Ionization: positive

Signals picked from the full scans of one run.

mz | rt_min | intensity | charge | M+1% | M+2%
537.507 | 16.95 | 2.6e1 | - | - | -
613.535 | 16.95 | 2.4e1 | - | - | -
556.585 | 16.95 | 1.8e1 | - | - | -
484.487 | 16.95 | 1.5e1 | - | - | -
748.759 | 16.95 | 1.2e1 | - | - | -
499.388 | 16.95 | 9.1e0 | - | - | -
624.629 | 16.96 | 4.6e1 | - | - | -
688.667 | 16.96 | 3.2e1 | - | - | -
599.538 | 16.96 | 2.8e1 | - | - | -
546.505 | 16.96 | 2.7e1 | - | - | -
684.633 | 16.96 | 2.7e1 | - | - | -
659.616 | 16.96 | 2.7e1 | - | - | -
710.665 | 16.96 | 1.7e1 | - | - | -
658.634 | 16.97 | 3.6e1 | - | - | -
526.538 | 16.97 | 3.2e1 | - | - | -
671.624 | 16.97 | 2.7e1 | - | - | -
547.490 | 16.97 | 2.6e1 | - | - | -
380.340 | 16.97 | 1.3e1 | - | - | -
719.737 | 16.97 | 1.2e1 | - | - | -
630.591 | 16.98 | 3.9e1 | - | - | -
952.597 | 16.98 | 2.0e1 | - | - | -
506.478 | 16.98 | 1.9e1 | - | - | -
327.245 | 16.98 | 1.8e1 | - | - | -
542.572 | 16.98 | 1.7e1 | - | - | -
124.089 | 16.98 | 1.4e1 | - | - | -
758.722 | 16.98 | 1.3e1 | - | - | -
507.463 | 17.00 | 1.6e1 | - | - | -
211.172 | 17.01 | 2.7e1 | - | - | -
672.650 | 17.01 | 2.2e1 | - | - | -
392.303 | 17.01 | 2.2e1 | - | - | -
968.644 | 17.01 | 1.3e1 | - | - | -
685.445 | 17.01 | 4.1e1 | - | - | -
146.986 | 17.01 | 3.0e1 | - | - | -
376.323 | 17.01 | 1.6e1 | - | - | -
746.764 | 17.01 | 1.3e1 | - | - | -
360.330 | 17.02 | 5.3e1 | - | - | -
686.667 | 17.02 | 3.8e1 | - | - | -
534.507 | 17.02 | 3.2e1 | - | - | -
745.607 | 17.02 | 1.9e1 | - | - | -
543.453 | 17.02 | 1.6e1 | - | - | -
452.410 | 17.02 | 1.6e1 | - | - | -
577.403 | 17.02 | 1.3e1 | - | - | -
609.618 | 17.03 | 4.9e1 | - | - | -
673.641 | 17.03 | 3.6e1 | - | - | -
445.314 | 17.03 | 3.2e1 | - | - | -
508.484 | 17.03 | 2.7e1 | - | - | -
679.697 | 17.03 | 2.5e1 | - | - | -
962.591 | 17.03 | 1.9e1 | - | - | -
729.580 | 17.03 | 1.7e1 | - | - | -
459.359 | 17.03 | 1.3e1 | - | - | -
182.192 | 17.04 | 5.0e1 | - | - | -
630.600 | 17.04 | 4.5e1 | - | - | -
615.555 | 17.04 | 4.5e1 | - | - | -
708.700 | 17.04 | 3.6e1 | - | - | -
893.484 | 17.04 | 3.5e1 | - | - | -
496.484 | 17.04 | 3.1e1 | - | - | -
399.313 | 17.04 | 3.0e1 | - | - | -
719.538 | 17.04 | 2.0e1 | - | - | -
506.471 | 17.04 | 1.9e1 | - | - | -
555.576 | 17.04 | 1.8e1 | - | - | -
505.450 | 17.04 | 1.6e1 | - | - | -
589.543 | 17.05 | 4.9e1 | - | - | -
601.538 | 17.05 | 4.6e1 | - | - | -
539.530 | 17.05 | 3.4e1 | - | - | -
599.519 | 17.05 | 2.9e1 | - | - | -
663.667 | 17.05 | 2.3e1 | - | - | -
528.555 | 17.05 | 1.7e1 | - | - | -
366.326 | 17.05 | 1.1e1 | - | - | -
644.606 | 17.06 | 5.3e1 | - | - | -
597.613 | 17.06 | 3.4e1 | - | - | -
371.280 | 17.06 | 3.2e1 | - | - | -
523.498 | 17.06 | 3.0e1 | - | - | -
639.664 | 17.06 | 3.0e1 | - | - | -
677.486 | 17.06 | 3.0e1 | - | - | -
730.707 | 17.06 | 2.9e1 | - | - | -
668.604 | 17.06 | 2.9e1 | - | - | -
511.505 | 17.06 | 2.1e1 | - | - | -
528.538 | 17.06 | 1.7e1 | - | - | -
904.747 | 17.06 | 1.7e1 | - | - | -
975.546 | 17.06 | 1.5e1 | - | - | -
465.409 | 17.06 | 1.4e1 | - | - | -
616.581 | 17.06 | 5.2e1 | - | - | -
617.579 | 17.06 | 4.7e1 | - | - | -
574.538 | 17.06 | 4.1e1 | - | - | -
522.497 | 17.06 | 4.1e1 | - | - | -
626.579 | 17.06 | 3.9e1 | - | - | -
651.658 | 17.06 | 3.6e1 | - | - | -
385.297 | 17.06 | 3.4e1 | - | - | -
643.599 | 17.06 | 3.3e1 | - | - | -
720.731 | 17.06 | 3.2e1 | - | - | -
556.582 | 17.06 | 2.9e1 | - | - | -
102.089 | 17.06 | 2.9e1 | - | - | -
559.500 | 17.06 | 2.7e1 | - | - | -
934.537 | 17.06 | 2.3e1 | - | - | -
519.466 | 17.06 | 2.0e1 | - | - | -
507.457 | 17.06 | 1.6e1 | - | - | -
359.235 | 17.06 | 1.3e1 | - | - | -
581.583 | 17.07 | 5.0e1 | - | - | -
401.293 | 17.07 | 4.2e1 | - | - | -
537.516 | 17.07 | 3.6e1 | - | - | -
273.171 | 17.07 | 3.4e1 | - | - | -
585.513 | 17.07 | 3.1e1 | - | - | -
415.303 | 17.07 | 2.6e1 | - | - | -
526.428 | 17.07 | 2.4e1 | - | - | -
652.663 | 17.08 | 5.3e1 | - | - | -
413.274 | 17.08 | 5.3e1 | - | - | -
540.544 | 17.08 | 4.6e1 | - | - | -
536.520 | 17.08 | 4.3e1 | - | - | -
689.569 | 17.08 | 3.6e1 | - | - | -
571.486 | 17.08 | 3.6e1 | - | - | -
520.489 | 17.08 | 2.9e1 | - | - | -
494.473 | 17.08 | 2.5e1 | - | - | -
528.418 | 17.08 | 2.3e1 | - | - | -
693.712 | 17.08 | 2.2e1 | - | - | -
366.319 | 17.08 | 1.4e1 | - | - | -
694.680 | 17.09 | 4.9e1 | - | - | -
524.519 | 17.09 | 4.9e1 | - | - | -
631.586 | 17.09 | 4.7e1 | - | - | -
629.563 | 17.09 | 4.3e1 | - | - | -
553.549 | 17.09 | 4.1e1 | - | - | -
563.532 | 17.09 | 4.0e1 | - | - | -
549.513 | 17.09 | 3.9e1 | - | - | -
583.594 | 17.09 | 3.1e1 | - | - | -
508.487 | 17.09 | 3.0e1 | - | - | -
438.380 | 17.09 | 2.1e1 | - | - | -
543.464 | 17.09 | 1.8e1 | - | - | -
170.102 | 17.09 | 1.0e1 | - | - | -
658.625 | 17.10 | 5.3e1 | - | - | -
690.678 | 17.10 | 5.1e1 | - | - | -
617.571 | 17.10 | 4.9e1 | - | - | -
659.614 | 17.10 | 4.7e1 | - | - | -
583.603 | 17.10 | 3.2e1 | - | - | -
677.685 | 17.10 | 3.0e1 | - | - | -
519.457 | 17.10 | 1.9e1 | - | - | -
603.565 | 17.11 | 4.9e1 | - | - | -
548.516 | 17.11 | 4.6e1 | - | - | -
586.522 | 17.11 | 4.0e1 | - | - | -
684.649 | 17.11 | 3.7e1 | - | - | -
587.518 | 17.11 | 3.6e1 | - | - | -
691.690 | 17.11 | 3.4e1 | - | - | -
893.480 | 17.11 | 2.5e1 | - | - | -
368.392 | 17.11 | 2.2e1 | - | - | -
158.966 | 17.11 | 1.4e1 | - | - | -
752.719 | 17.11 | 1.4e1 | - | - | -
149.027 | 17.11 | 1.1e1 | - | - | -
649.646 | 17.12 | 5.3e1 | - | - | -
401.288 | 17.12 | 5.0e1 | - | - | -
712.656 | 17.12 | 3.4e1 | - | - | -
217.109 | 17.12 | 3.3e1 | - | - | -
655.599 | 17.12 | 3.0e1 | - | - | -
933.535 | 17.12 | 2.8e1 | - | - | -
611.535 | 17.12 | 2.7e1 | - | - | -
706.522 | 17.12 | 2.4e1 | - | - | -
697.645 | 17.12 | 2.4e1 | - | - | -
521.485 | 17.12 | 2.1e1 | - | - | -
533.370 | 17.12 | 2.0e1 | - | - | -
304.982 | 17.12 | 1.5e1 | - | - | -
536.516 | 17.12 | 5.1e1 | - | - | -
588.549 | 17.12 | 5.0e1 | - | - | -
643.593 | 17.12 | 4.3e1 | - | - | -
535.497 | 17.12 | 3.0e1 | - | - | -
853.472 | 17.12 | 2.0e1 | - | - | -
672.636 | 17.13 | 4.4e1 | - | - | -
600.549 | 17.13 | 3.9e1 | - | - | -
657.603 | 17.13 | 3.9e1 | - | - | -
102.126 | 17.13 | 2.7e1 | - | - | -
653.664 | 17.13 | 2.4e1 | - | - | -
767.543 | 17.14 | 3.4e1 | - | - | -
429.314 | 17.14 | 3.3e1 | - | - | -
534.505 | 17.14 | 3.1e1 | - | - | -
700.678 | 17.14 | 2.6e1 | - | - | -
542.569 | 17.14 | 2.4e1 | - | - | -
442.311 | 17.14 | 1.6e1 | - | - | -
478.436 | 17.14 | 1.3e1 | - | - | -
520.477 | 17.15 | 3.9e1 | - | - | -
482.435 | 17.15 | 3.6e1 | - | - | -
510.499 | 17.15 | 3.5e1 | - | - | -
716.683 | 17.15 | 2.9e1 | - | - | -
723.746 | 17.15 | 2.0e1 | - | - | -
845.625 | 17.15 | 1.9e1 | - | - | -
464.410 | 17.15 | 1.6e1 | - | - | -
136.024 | 17.15 | 1.1e1 | - | - | -
599.528 | 17.16 | 3.6e1 | - | - | -
702.687 | 17.16 | 3.4e1 | - | - | -
722.696 | 17.16 | 2.7e1 | - | - | -
740.718 | 17.16 | 2.1e1 | - | - | -
616.582 | 17.17 | 5.1e1 | - | - | -
441.309 | 17.17 | 4.3e1 | - | - | -
445.319 | 17.17 | 3.4e1 | - | - | -
724.682 | 17.17 | 2.7e1 | - | - | -
103.960 | 17.17 | 2.7e1 | - | - | -
391.291 | 17.17 | 2.1e1 | - | - | -
136.028 | 17.17 | 1.5e1 | - | - | -
631.597 | 17.17 | 5.0e1 | - | - | -
642.595 | 17.17 | 3.9e1 | - | - | -
553.541 | 17.17 | 3.8e1 | - | - | -
774.561 | 17.17 | 2.7e1 | - | - | -
541.542 | 17.17 | 2.5e1 | - | - | -
215.128 | 17.17 | 1.3e1 | - | - | -
593.573 | 17.18 | 5.1e1 | - | - | -
526.533 | 17.18 | 5.1e1 | - | - | -
419.319 | 17.18 | 4.4e1 | - | - | -
737.556 | 17.18 | 4.3e1 | - | - | -
696.671 | 17.18 | 4.1e1 | - | - | -
844.644 | 17.18 | 3.7e1 | - | - | -
512.511 | 17.18 | 2.8e1 | - | - | -
265.969 | 17.18 | 2.3e1 | - | - | -
723.531 | 17.18 | 2.2e1 | - | - | -
129.993 | 17.18 | 2.1e1 | - | - | -
261.134 | 17.18 | 1.7e1 | - | - | -
682.487 | 17.18 | 1.6e1 | - | - | -
760.747 | 17.18 | 1.6e1 | - | - | -
674.661 | 17.19 | 5.3e1 | - | - | -
577.542 | 17.19 | 4.2e1 | - | - | -
406.332 | 17.19 | 3.6e1 | - | - | -
399.320 | 17.19 | 3.6e1 | - | - | -
706.508 | 17.19 | 3.4e1 | - | - | -
421.333 | 17.19 | 3.1e1 | - | - | -
730.700 | 17.19 | 2.6e1 | - | - | -
722.525 | 17.19 | 2.6e1 | - | - | -
102.094 | 17.19 | 2.3e1 | - | - | -
331.205 | 17.19 | 1.5e1 | - | - | -
527.530 | 17.19 | 1.5e1 | - | - | -
538.539 | 17.20 | 5.0e1 | - | - | -
716.684 | 17.20 | 4.1e1 | - | - | -
443.337 | 17.20 | 3.8e1 | - | - | -
533.490 | 17.20 | 3.7e1 | - | - | -
719.710 | 17.20 | 2.5e1 | - | - | -
371.273 | 17.20 | 2.3e1 | - | - | -
699.222 | 17.20 | 2.0e1 | - | - | -
495.462 | 17.20 | 1.7e1 | - | - | -
647.628 | 17.21 | 4.7e1 | - | - | -
539.536 | 17.21 | 3.1e1 | - | - | -
684.209 | 17.21 | 3.0e1 | - | - | -
226.956 | 17.21 | 2.4e1 | - | - | -
619.446 | 17.21 | 2.4e1 | - | - | -
735.723 | 17.21 | 2.2e1 | - | - | -
738.702 | 17.21 | 2.1e1 | - | - | -
527.539 | 17.21 | 1.5e1 | - | - | -
304.977 | 17.21 | 1.2e1 | - | - | -
672.638 | 17.22 | 4.9e1 | 1 | 59 | -
548.510 | 17.22 | 4.5e1 | - | - | -
686.656 | 17.22 | 4.1e1 | - | - | -
651.666 | 17.22 | 3.1e1 | - | - | -
498.496 | 17.22 | 2.7e1 | - | - | -
273.168 | 17.22 | 2.6e1 | - | - | -
752.717 | 17.22 | 1.5e1 | - | - | -
651.650 | 17.23 | 3.6e1 | - | - | -
534.500 | 17.23 | 3.5e1 | - | - | -
677.681 | 17.23 | 2.9e1 | - | - | -
112.089 | 17.23 | 2.7e1 | - | - | -
532.487 | 17.23 | 2.7e1 | - | - | -
898.787 | 17.23 | 2.3e1 | - | - | -
327.249 | 17.23 | 1.7e1 | - | - | -
541.568 | 17.23 | 1.6e1 | - | - | -
635.456 | 17.23 | 1.3e1 | - | - | -
526.537 | 17.23 | 4.9e1 | - | - | -
615.558 | 17.23 | 4.4e1 | - | - | -
487.374 | 17.23 | 3.6e1 | - | - | -
903.734 | 17.23 | 2.8e1 | - | - | -
686.205 | 17.23 | 2.3e1 | 1 | 43 | -
438.389 | 17.23 | 2.3e1 | - | - | -
743.674 | 17.23 | 2.0e1 | - | - | -
420.328 | 17.23 | 1.9e1 | - | - | -
124.090 | 17.23 | 1.2e1 | - | - | -
617.579 | 17.24 | 4.8e1 | - | - | -
656.610 | 17.24 | 4.7e1 | - | - | -
628.564 | 17.24 | 4.4e1 | - | - | -
642.586 | 17.24 | 4.1e1 | - | - | -
720.707 | 17.24 | 3.6e1 | - | - | -
546.502 | 17.24 | 3.5e1 | - | - | -
102.130 | 17.24 | 3.4e1 | - | - | -
391.282 | 17.24 | 2.9e1 | - | - | -
518.477 | 17.24 | 1.9e1 | - | - | -
402.293 | 17.24 | 1.4e1 | - | - | -
579.562 | 17.25 | 5.3e1 | - | - | -
747.539 | 17.25 | 4.9e1 | - | - | -
668.623 | 17.25 | 3.9e1 | - | - | -
705.522 | 17.25 | 2.4e1 | - | - | -
557.479 | 17.25 | 2.4e1 | - | - | -
261.142 | 17.25 | 2.3e1 | - | - | -
705.698 | 17.25 | 2.2e1 | - | - | -
492.444 | 17.25 | 1.7e1 | - | - | -
623.626 | 17.26 | 5.2e1 | - | - | -
595.602 | 17.26 | 4.6e1 | - | - | -
652.671 | 17.26 | 4.3e1 | - | - | -
523.493 | 17.26 | 3.8e1 | - | - | -
657.612 | 17.26 | 3.7e1 | - | - | -
667.683 | 17.26 | 3.5e1 | - | - | -
489.344 | 17.26 | 3.1e1 | - | - | -
505.433 | 17.26 | 2.6e1 | - | - | -
473.352 | 17.26 | 2.5e1 | - | - | -
761.588 | 17.26 | 2.0e1 | - | - | -
528.548 | 17.26 | 1.8e1 | - | - | -
700.216 | 17.26 | 1.7e1 | - | - | -
459.342 | 17.26 | 1.4e1 | - | - | -
684.620 | 17.27 | 3.1e1 | - | - | -
525.518 | 17.27 | 2.8e1 | - | - | -
544.486 | 17.27 | 2.4e1 | - | - | -
904.745 | 17.27 | 2.1e1 | - | - | -
414.274 | 17.27 | 1.5e1 | - | - | -
396.338 | 17.27 | 1.5e1 | - | - | -
504.456 | 17.27 | 1.4e1 | - | - | -
577.386 | 17.27 | 1.3e1 | - | - | -
587.529 | 17.28 | 4.8e1 | - | - | -
680.482 | 17.28 | 2.8e1 | - | - | -
496.485 | 17.28 | 2.8e1 | - | - | -
517.438 | 17.28 | 2.4e1 | - | - | -
714.694 | 17.28 | 2.1e1 | - | - | -
635.446 | 17.28 | 1.6e1 | - | - | -
530.465 | 17.28 | 1.4e1 | - | - | -
624.647 | 17.28 | 5.0e1 | - | - | -
658.632 | 17.28 | 4.7e1 | - | - | -
567.568 | 17.28 | 3.8e1 | - | - | -
716.702 | 17.28 | 3.8e1 | - | - | -
273.176 | 17.28 | 2.7e1 | - | - | -
480.448 | 17.28 | 1.9e1 | - | - | -
105.957 | 17.28 | 1.2e1 | - | - | -
645.607 | 17.29 | 4.7e1 | - | - | -
682.636 | 17.29 | 4.2e1 | - | - | -
589.547 | 17.29 | 3.9e1 | - | - | -
598.611 | 17.29 | 3.8e1 | - | - | -
573.506 | 17.29 | 3.0e1 | - | - | -
506.464 | 17.29 | 2.9e1 | - | - | -
543.457 | 17.29 | 1.9e1 | - | - | -
355.286 | 17.29 | 1.8e1 | - | - | -
898.778 | 17.29 | 1.8e1 | - | - | -
420.314 | 17.29 | 1.3e1 | - | - | -
753.709 | 17.29 | 1.3e1 | - | - | -
430.321 | 17.29 | 1.2e1 | - | - | -
649.631 | 17.30 | 5.0e1 | - | - | -
647.632 | 17.30 | 4.9e1 | - | - | -
637.636 | 17.30 | 4.6e1 | - | - | -
487.366 | 17.30 | 4.0e1 | - | - | -
559.502 | 17.30 | 3.6e1 | - | - | -
696.656 | 17.30 | 3.4e1 | - | - | -
484.491 | 17.30 | 2.2e1 | - | - | -
514.544 | 17.30 | 1.5e1 | - | - | -
476.421 | 17.30 | 1.2e1 | - | - | -
631.583 | 17.31 | 5.2e1 | - | - | -
719.574 | 17.31 | 4.6e1 | - | - | -
600.545 | 17.31 | 3.7e1 | - | - | -
558.494 | 17.31 | 3.0e1 | - | - | -
533.481 | 17.31 | 2.9e1 | - | - | -
695.491 | 17.31 | 2.9e1 | - | - | -
265.974 | 17.31 | 2.5e1 | - | - | -
555.561 | 17.31 | 2.4e1 | - | - | -
683.612 | 17.31 | 2.3e1 | - | - | -
494.474 | 17.31 | 2.2e1 | - | - | -
557.467 | 17.31 | 2.1e1 | - | - | -
727.675 | 17.31 | 1.9e1 | - | - | -
421.326 | 17.31 | 1.8e1 | - | - | -
478.439 | 17.31 | 1.5e1 | - | - | -
691.524 | 17.32 | 3.7e1 | - | - | -
669.600 | 17.32 | 3.4e1 | - | - | -
709.532 | 17.32 | 3.3e1 | - | - | -
341.266 | 17.32 | 2.2e1 | - | - | -
542.573 | 17.32 | 2.2e1 | - | - | -
497.487 | 17.32 | 1.7e1 | - | - | -
466.424 | 17.32 | 1.6e1 | - | - | -
575.530 | 17.33 | 4.3e1 | - | - | -
742.517 | 17.33 | 2.7e1 | - | - | -
569.586 | 17.33 | 2.6e1 | - | - | -
391.295 | 17.33 | 2.3e1 | - | - | -
557.593 | 17.33 | 1.5e1 | - | - | -
470.485 | 17.33 | 1.2e1 | - | - | -
554.557 | 17.34 | 5.3e1 | - | - | -
577.540 | 17.34 | 4.9e1 | - | - | -
704.668 | 17.34 | 4.8e1 | - | - | -
548.513 | 17.34 | 4.8e1 | - | - | -
621.445 | 17.34 | 3.7e1 | - | - | -
112.087 | 17.34 | 2.0e1 | - | - | -
464.422 | 17.34 | 1.7e1 | - | - | -
548.522 | 17.34 | 4.8e1 | - | - | -
629.573 | 17.34 | 4.6e1 | - | - | -
563.527 | 17.34 | 4.3e1 | - | - | -
601.547 | 17.34 | 4.1e1 | - | - | -
903.743 | 17.34 | 3.7e1 | - | - | -
519.461 | 17.34 | 2.7e1 | - | - | -
545.479 | 17.34 | 2.3e1 | - | - | -
438.397 | 17.34 | 1.8e1 | - | - | -
394.350 | 17.34 | 1.4e1 | - | - | -
665.669 | 17.35 | 4.0e1 | - | - | -
724.691 | 17.35 | 2.9e1 | - | - | -
527.426 | 17.35 | 2.2e1 | - | - | -
602.568 | 17.36 | 5.1e1 | - | - | -
533.470 | 17.36 | 3.3e1 | - | - | -
313.244 | 17.36 | 3.1e1 | - | - | -
534.499 | 17.37 | 3.4e1 | - | - | -
273.172 | 17.37 | 3.4e1 | - | - | -
904.755 | 17.37 | 2.6e1 | - | - | -
498.504 | 17.37 | 2.2e1 | - | - | -
226.958 | 17.37 | 2.1e1 | - | - | -
731.706 | 17.37 | 2.1e1 | - | - | -
158.969 | 17.37 | 1.7e1 | - | - | -
414.272 | 17.37 | 1.3e1 | - | - | -
522.505 | 17.38 | 4.2e1 | - | - | -
702.692 | 17.38 | 4.0e1 | - | - | -
597.606 | 17.38 | 3.6e1 | - | - | -
732.732 | 17.38 | 3.0e1 | - | - | -
